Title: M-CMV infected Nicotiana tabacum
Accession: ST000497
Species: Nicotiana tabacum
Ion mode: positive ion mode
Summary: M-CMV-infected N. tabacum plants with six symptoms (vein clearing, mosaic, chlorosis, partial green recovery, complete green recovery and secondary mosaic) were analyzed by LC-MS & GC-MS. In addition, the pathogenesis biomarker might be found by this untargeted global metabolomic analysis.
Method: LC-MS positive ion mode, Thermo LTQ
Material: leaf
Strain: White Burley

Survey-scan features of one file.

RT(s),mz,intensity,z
168,95.5,7.1e4,-
168,430.5,6.6e4,1
168,236.2,5.4e4,1
168,282.1,3.1e4,-
168,379.3,2.8e4,-
168,296.1,1.5e4,-
168,276.2,1.4e4,-
169,245.2,2.8e4,-
169,374.3,2.5e4,-
169,358.3,2.1e4,-
169,429.3,1.8e4,-
169,437.4,1.8e4,-
169,424.3,1.7e4,-
169,291.2,1.6e4,-
169,168.2,4.1e4,-
169,353.3,1.5e4,-
170,406.2,7.4e4,1
170,411.4,6.5e4,1
170,328.3,3.1e4,-
170,405.5,2.7e4,-
170,175.1,2.5e4,-
170,365.4,1.6e4,-
170,347.4,5.5e4,1
170,167.1,2.9e4,-
170,375.3,2.4e4,-
170,340.3,5.3e4,1
170,307.2,4.2e4,-
170,317.3,4.1e4,-
170,332.2,3.1e4,-
170,398.2,1.8e4,-
170,318.3,1.7e4,-
170,742.5,1.4e4,-
171,252.1,5.1e4,-
171,257.3,4.2e4,-
171,301.4,3.4e4,-
171,311.5,2.4e4,-
172,621.0,2.7e4,-
172,270.2,2.5e4,-
172,487.4,2.5e4,-
172,334.3,2.2e4,-
172,444.6,1.8e4,-
172,416.3,4.2e4,1
172,188.1,2.8e4,-
172,493.3,2.7e4,-
172,241.3,2.3e4,-
172,284.3,1.9e4,-
172,489.6,2.0e4,-
172,494.3,1.5e4,-
173,563.0,6.4e4,1
173,356.0,5.6e4,-
173,339.2,5.3e4,-
173,361.2,3.4e4,-
173,484.4,3.0e4,1
173,355.3,2.8e4,-
173,313.8,2.6e4,-
173,557.9,1.5e4,-
173,393.4,2.5e4,-
173,286.3,1.9e4,-
173,243.3,1.5e4,-
174,395.3,8.1e4,1
174,178.1,5.0e4,-
174,373.2,3.3e4,1
174,209.2,2.4e4,-
174,600.4,2.3e4,-
174,238.2,1.7e4,-
174,223.1,2.5e4,-
174,699.7,2.4e4,-
174,583.6,2.3e4,1
174,227.1,2.3e4,-
174,179.2,1.7e4,-
174,705.5,6.6e4,1
174,317.2,5.1e4,-
174,332.3,2.8e4,-
174,149.1,2.5e4,-
174,402.3,2.5e4,-
174,311.5,2.3e4,-
174,147.1,2.2e4,-
174,326.2,2.0e4,-
174,451.3,1.7e4,-
174,380.2,1.4e4,-
175,239.2,5.2e4,-
175,506.2,2.1e4,-
175,433.3,1.6e4,-
175,440.2,2.7e4,-
175,276.2,1.8e4,-
175,240.2,1.5e4,-
176,462.2,3.1e4,-
176,442.2,1.5e4,-
176,458.0,6.4e4,1
176,346.2,4.4e4,-
176,463.2,2.8e4,1
176,441.4,2.6e4,-
176,467.3,1.5e4,-
177,441.2,2.8e4,-
177,365.3,5.6e4,1
177,758.4,3.0e4,1
177,213.2,2.9e4,-
177,360.2,2.9e4,-
177,404.3,2.6e4,-
178,251.1,3.2e4,-
178,359.3,1.4e4,-
178,399.3,3.9e4,-
178,214.1,3.1e4,-
178,265.2,5.9e4,-
178,521.3,3.2e4,-
178,522.4,2.9e4,-
178,275.2,2.3e4,-
178,369.3,2.1e4,-
179,523.9,6.3e4,-
179,431.4,6.2e4,-
179,277.3,3.8e4,-
179,318.2,2.7e4,-
179,283.3,2.3e4,-
179,376.6,2.1e4,-
179,504.4,1.9e4,-
179,329.3,1.9e4,-
179,784.9,1.9e4,1
179,275.6,1.8e4,-
179,482.4,1.8e4,1
179,574.2,1.6e4,1
179,82.8,2.8e4,-
179,318.9,2.7e4,-
179,732.1,1.9e4,-
179,374.5,1.6e4,-
180,523.6,3.5e4,-
180,580.4,3.4e4,1
180,509.5,2.4e4,-
180,231.3,1.9e4,-
180,315.3,1.9e4,-
180,375.3,1.7e4,-
180,600.5,2.8e4,1
180,502.5,2.6e4,-
180,389.3,2.4e4,-
180,372.3,2.2e4,-
180,503.6,2.0e4,-
180,166.1,5.5e4,-
180,346.2,3.0e4,-
181,464.3,6.0e4,1
181,409.3,5.1e4,1
181,188.1,2.9e4,-
181,263.1,2.0e4,-
181,225.2,1.8e4,-
181,714.5,1.8e4,1
181,207.2,1.7e4,-
181,312.3,1.5e4,-
182,219.2,5.3e4,-
182,313.4,3.2e4,-
182,221.3,2.4e4,-
182,415.2,2.2e4,-
182,536.2,2.0e4,-
182,379.2,1.7e4,-
182,218.1,7.1e4,-
182,519.2,5.6e4,1
182,142.1,3.3e4,-
182,437.5,3.3e4,-
182,443.5,2.8e4,1
182,213.0,2.7e4,-
182,559.4,2.6e4,1
182,214.1,2.1e4,-
182,309.2,2.0e4,-
182,308.3,1.7e4,-
182,525.4,1.7e4,1
182,553.7,1.6e4,1
183,343.4,2.6e4,-
183,351.4,1.5e4,-
183,209.2,6.4e4,-
183,405.5,4.1e4,-
183,798.9,2.3e4,-
183,321.2,1.8e4,-
183,322.3,1.7e4,-
183,446.3,1.4e4,-
183,220.2,3.0e4,-
183,497.3,2.1e4,-
183,758.6,1.7e4,1
184,736.3,2.1e4,-
184,586.2,1.6e4,1
184,803.3,1.6e4,1
185,370.2,5.0e4,-
185,256.2,3.7e4,-
185,162.1,3.2e4,-
185,375.3,1.9e4,-
185,138.1,1.9e4,-
185,650.9,5.7e4,1
185,153.1,3.4e4,-
185,369.5,2.1e4,-
185,492.2,1.6e4,-
186,331.3,3.0e4,-
186,258.2,2.2e4,-
186,498.5,2.0e4,-
186,649.7,1.8e4,-
186,368.3,1.5e4,-
186,267.9,6.5e4,1
186,534.5,3.9e4,1
186,401.1,2.1e4,-
186,294.3,1.5e4,-
187,284.3,2.4e4,-
187,255.3,2.3e4,-
187,714.5,1.7e4,1
187,442.3,1.6e4,-
187,596.4,3.3e4,1
187,617.4,3.2e4,1
187,290.2,1.7e4,-
187,266.1,3.8e4,-
187,523.0,1.8e4,1
188,218.1,4.0e4,-
188,346.3,3.0e4,-
188,423.3,3.3e4,1
189,417.4,1.7e4,-
189,416.4,1.7e4,-
189,552.5,3.6e4,-
190,390.2,7.3e4,-
190,559.4,5.4e4,1
190,361.3,2.4e4,1
190,340.2,2.1e4,-
190,395.2,2.1e4,-
190,271.2,1.9e4,-
190,392.3,1.6e4,-
190,437.4,4.3e4,1
190,431.5,1.8e4,-
190,339.2,1.6e4,-
190,176.1,1.9e4,-
191,105.9,5.7e4,-
191,371.4,3.5e4,-
191,366.3,2.1e4,-
191,316.3,1.6e4,-
191,313.3,1.6e4,-
191,400.3,5.3e4,-
191,215.2,4.3e4,-
191,553.5,1.9e4,-
191,406.7,1.7e4,-
191,405.4,1.5e4,-
192,447.4,3.4e4,1
192,600.5,2.7e4,1
192,354.5,1.9e4,-
192,344.4,1.4e4,-
192,374.2,3.3e4,-
192,302.3,2.6e4,-
192,430.2,1.9e4,-
192,222.1,1.8e4,-
193,687.7,2.3e4,-
193,348.2,2.6e4,-
193,511.6,1.5e4,-
193,506.4,1.5e4,-
193,454.6,7.3e4,-
193,703.6,7.2e4,-
193,139.2,6.1e4,-
193,726.5,5.4e4,1
193,596.5,2.8e4,-
193,472.0,2.4e4,-
193,757.1,1.7e4,-
193,451.0,1.7e4,-
194,449.3,4.5e4,1
194,434.3,2.3e4,-
194,630.8,2.1e4,1
194,540.2,2.1e4,-
194,517.3,1.5e4,-
195,685.8,2.9e4,1
195,397.1,7.1e4,-
195,375.1,3.6e4,-
195,552.5,3.1e4,1
195,292.3,2.8e4,-
195,296.2,2.6e4,-
195,488.0,1.7e4,-
195,468.1,1.6e4,-
195,295.3,2.4e4,-
196,492.2,5.4e4,1
196,497.4,3.7e4,1
196,518.8,1.9e4,-
196,231.2,1.9e4,-
196,423.3,1.7e4,-
196,252.1,7.0e4,1
196,269.1,5.5e4,-
196,586.4,2.6e4,-
196,274.2,1.8e4,-
196,293.2,1.5e4,-
197,194.2,2.8e4,-
197,525.5,2.2e4,-
197,460.4,1.9e4,-
197,503.3,1.7e4,-
197,370.4,1.6e4,-
197,481.3,1.5e4,-
197,488.3,1.4e4,-
197,240.1,4.3e4,-
197,226.2,3.7e4,-
197,368.4,1.9e4,-
197,268.2,4.6e4,-
197,288.3,3.7e4,-
197,241.2,2.9e4,-
197,462.5,2.7e4,-
197,273.3,2.0e4,-
197,117.1,1.5e4,-
198,644.2,3.9e4,1
198,159.1,2.1e4,-
198,649.5,1.6e4,1
198,332.3,1.4e4,-
199,225.2,3.4e4,-
199,442.1,2.7e4,1
199,411.4,1.8e4,-
199,451.5,1.5e4,-
200,518.2,6.0e4,1
200,406.2,4.8e4,-
200,523.3,2.3e4,-
200,676.5,1.9e4,-
200,368.4,1.9e4,-
200,294.3,1.8e4,-
200,677.3,1.5e4,-
200,343.3,6.5e4,1
200,338.0,3.3e4,-
200,663.2,2.5e4,1
200,238.2,1.9e4,-
200,441.4,1.4e4,-
201,703.5,6.1e4,-
201,302.3,5.1e4,-
201,686.2,3.2e4,-
201,307.2,3.0e4,-
201,687.2,3.0e4,-
201,710.4,1.6e4,-
201,459.5,7.1e4,1
201,726.4,5.6e4,1
201,686.5,2.9e4,-
201,282.2,2.1e4,-
201,685.6,1.6e4,-
202,506.4,3.3e4,1
202,586.5,2.4e4,1
202,284.3,1.7e4,-
202,642.3,3.7e4,1
202,647.5,3.6e4,1
202,520.2,2.3e4,-
203,260.2,4.2e4,-
203,261.3,1.7e4,-
203,268.1,1.7e4,-
203,456.4,1.7e4,-
203,270.2,5.9e4,-
203,251.2,4.4e4,-
203,343.4,3.7e4,-
203,504.3,2.2e4,-
204,471.5,8.3e4,-
204,430.1,4.3e4,-
204,252.2,4.1e4,-
204,435.3,2.7e4,1
204,431.4,2.5e4,-
204,119.0,1.7e4,-
204,411.4,1.5e4,-
204,257.2,3.4e4,-
204,390.6,2.5e4,-
204,857.2,1.7e4,-
204,458.3,1.4e4,-
204,463.3,1.4e4,-
205,538.2,4.3e4,1
205,687.6,1.5e4,-
205,272.2,3.3e4,-
205,434.2,3.0e4,-
205,105.2,2.7e4,-
205,439.4,1.6e4,-
206,717.4,3.1e4,-
206,644.3,2.8e4,-
206,740.4,2.8e4,1
206,468.2,2.1e4,-
206,346.4,1.7e4,-
206,722.5,1.6e4,-
206,649.6,1.6e4,-
206,298.1,6.9e4,1
206,717.0,1.9e4,-
206,518.2,6.2e4,-
206,303.4,3.8e4,-
206,483.1,1.7e4,-
207,173.1,3.1e4,-
207,325.2,1.6e4,-
207,511.6,1.6e4,-
207,523.5,1.5e4,-
207,150.1,8.4e4,-
207,535.5,2.4e4,-
208,214.1,2.6e4,-
208,608.5,6.8e4,1
208,313.3,5.7e4,1
208,418.0,3.9e4,1
208,175.1,3.6e4,-
208,295.8,1.4e4,-
209,423.4,2.0e4,1
209,176.1,1.8e4,-
209,378.3,1.7e4,-
209,383.4,1.6e4,-
209,404.2,1.4e4,-
210,487.4,4.9e4,1
210,482.2,4.1e4,-
210,244.3,3.5e4,-
210,647.5,3.1e4,1
210,664.3,2.5e4,-
210,232.1,2.2e4,-
210,361.3,1.9e4,-
210,362.4,1.4e4,-
210,245.3,2.5e4,-
210,174.1,2.1e4,-
210,208.1,1.7e4,-
210,158.2,1.7e4,-
211,388.5,6.2e4,-
211,326.3,5.6e4,-
211,331.3,2.5e4,-
211,779.1,1.4e4,-
212,569.7,6.3e4,1
